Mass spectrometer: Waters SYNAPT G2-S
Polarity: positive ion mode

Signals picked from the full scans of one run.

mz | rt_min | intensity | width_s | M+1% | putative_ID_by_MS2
203.0529 | 0.71 | 3.5e3 | 13 | - |
365.1047 | 0.76 | 1.5e4 | 12 | - |
194.1176 | 0.76 | 1.0e4 | 16 | 9 | C11H16NO2+
118.0868 | 0.76 | 6.3e3 | 548 | 9 |
348.0698 | 0.84 | 9.0e3 | 24 | - |
146.0637 | 0.84 | 2.9e3 | 20 | - |
428.0355 | 0.90 | 3.0e4 | 20 | 12 |
136.0621 | 0.90 | 7.1e3 | 16 | - |
131.0643 | 0.98 | 2.0e3 | 24 | - |
159.0583 | 0.98 | 1.9e3 | 20 | - |
285.8810 | 1.09 | 2.7e3 | 139 | - |
307.8617 | 1.09 | 2.4e3 | 431 | - |
114.9481 | 1.23 | 1.7e3 | 16 | - |
209.9276 | 1.31 | 2.1e3 | 24 | - |
226.9515 | 1.50 | 2.0e3 | 219 | - |
202.1801 | 1.55 | 1.1e4 | 12 | - |
317.8526 | 1.69 | 2.0e3 | 146 | - |
279.8649 | 2.70 | 2.0e3 | 504 | 17 |
151.9225 | 2.95 | 2.2e3 | 235 | - |
194.1177 | 3.09 | 2.4e3 | 416 | 21 | C11H16NO2+
217.1046 | 3.30 | 1.6e4 | 20 | 8 |
173.0784 | 3.49 | 2.2e3 | 48 | - |
268.9102 | 4.10 | 2.7e3 | 496 | - |
217.1047 | 4.29 | 7.7e3 | 20 | 10 |
261.1309 | 4.56 | 7.6e3 | 16 | - |
302.1957 | 4.62 | 9.9e3 | 16 | - |
261.1308 | 5.09 | 2.3e3 | 15 | - |
191.9403 | 6.02 | 2.5e3 | 501 | - |
190.9333 | 6.21 | 8.2e3 | 420 | - |
349.1825 | 6.21 | 2.3e3 | 20 | - |
167.9173 | 6.29 | 2.7e3 | 465 | - |
195.9122 | 6.35 | 3.0e3 | 492 | - |
215.1255 | 6.49 | 1.0e4 | 31 | - |
130.9670 | 7.42 | 4.2e3 | 377 | - |
301.0749 | 7.83 | 2.7e3 | 392 | - |
208.9437 | 7.89 | 2.6e3 | 409 | - |
112.9564 | 8.02 | 5.0e3 | 384 | - |
239.0888 | 8.16 | 9.2e3 | 20 | 12 |
217.1062 | 8.16 | 2.8e3 | 25 | - |
173.0798 | 8.16 | 2.3e3 | 28 | - |
255.1202 | 8.16 | 2.3e3 | 23 | - |
214.9172 | 8.36 | 1.9e3 | 168 | - |
413.2652 | 8.44 | 2.4e3 | 333 | - |
271.1511 | 8.69 | 3.1e3 | 20 | - |
229.1413 | 8.77 | 5.6e3 | 28 | - |
137.9878 | 8.77 | 2.4e3 | 361 | - |
273.1670 | 8.96 | 1.8e4 | 20 | 14 |
140.0686 | 8.96 | 4.4e3 | 437 | - |
241.0669 | 9.02 | 2.9e3 | 20 | - |
185.1153 | 9.16 | 6.2e3 | 21 | - |
113.9641 | 9.37 | 6.1e3 | 356 | - |
808.7948 | 9.77 | 1.2e5 | 16 | - |
808.6454 | 9.77 | 8.0e4 | 21 | - |
808.9950 | 9.77 | 7.5e4 | 25 | - |
770.3754 | 9.77 | 7.2e4 | 16 | - |
809.0453 | 9.77 | 5.7e4 | 16 | - |
770.2337 | 9.77 | 5.6e4 | 21 | - |
770.4698 | 9.77 | 5.6e4 | 21 | - |
809.1461 | 9.77 | 3.1e4 | 16 | - |
730.0930 | 9.77 | 2.9e4 | 21 | - |
735.3149 | 9.77 | 2.8e4 | 16 | - |
809.1951 | 9.77 | 2.6e4 | 24 | 30 |
839.5546 | 9.77 | 2.4e4 | 16 | - |
735.3577 | 9.77 | 2.4e4 | 21 | - |
809.5932 | 9.77 | 1.8e4 | 16 | - |
808.4955 | 9.77 | 1.7e4 | 12 | 55 |
816.9462 | 9.77 | 1.5e4 | 25 | - |
809.4444 | 9.77 | 1.5e4 | 21 | 58 |
729.9143 | 9.77 | 1.4e4 | 16 | - |
799.7596 | 9.77 | 1.2e4 | 26 | - |
845.4067 | 9.77 | 1.2e4 | 55 | - |
845.2587 | 9.77 | 8.7e3 | 21 | - |
808.8454 | 9.85 | 1.1e5 | 21 | - |
808.7470 | 9.85 | 1.1e5 | 16 | 5 |
808.8956 | 9.85 | 1.1e5 | 21 | 8 |
808.9456 | 9.85 | 8.9e4 | 16 | 10 |
770.3281 | 9.85 | 5.9e4 | 21 | - |
770.2817 | 9.85 | 5.8e4 | 16 | - |
799.4803 | 9.85 | 3.4e4 | 16 | - |
763.2277 | 9.85 | 3.3e4 | 16 | - |
799.5743 | 9.85 | 2.8e4 | 21 | - |
799.4317 | 9.85 | 2.8e4 | 29 | - |
839.3523 | 9.85 | 2.7e4 | 16 | - |
763.1372 | 9.85 | 2.5e4 | 21 | - |
808.5410 | 9.85 | 2.3e4 | 16 | - |
799.3847 | 9.85 | 2.3e4 | 16 | - |
839.3033 | 9.85 | 2.3e4 | 16 | - |
799.6702 | 9.85 | 2.3e4 | 16 | - |
730.2204 | 9.85 | 2.3e4 | 16 | - |
730.0014 | 9.85 | 2.2e4 | 21 | - |
730.1718 | 9.85 | 2.0e4 | 17 | - |
699.6708 | 9.85 | 1.8e4 | 17 | - |
699.6263 | 9.85 | 1.8e4 | 16 | - |
699.7097 | 9.85 | 1.5e4 | 26 | - |
756.0001 | 9.85 | 1.5e4 | 16 | - |
699.7534 | 9.85 | 1.5e4 | 17 | - |
770.6578 | 9.85 | 1.4e4 | 17 | - |
816.8979 | 9.85 | 1.4e4 | 21 | - |
764.9492 | 9.85 | 1.3e4 | 21 | - |
770.5028 | 9.85 | 1.3e4 | 33 | - |
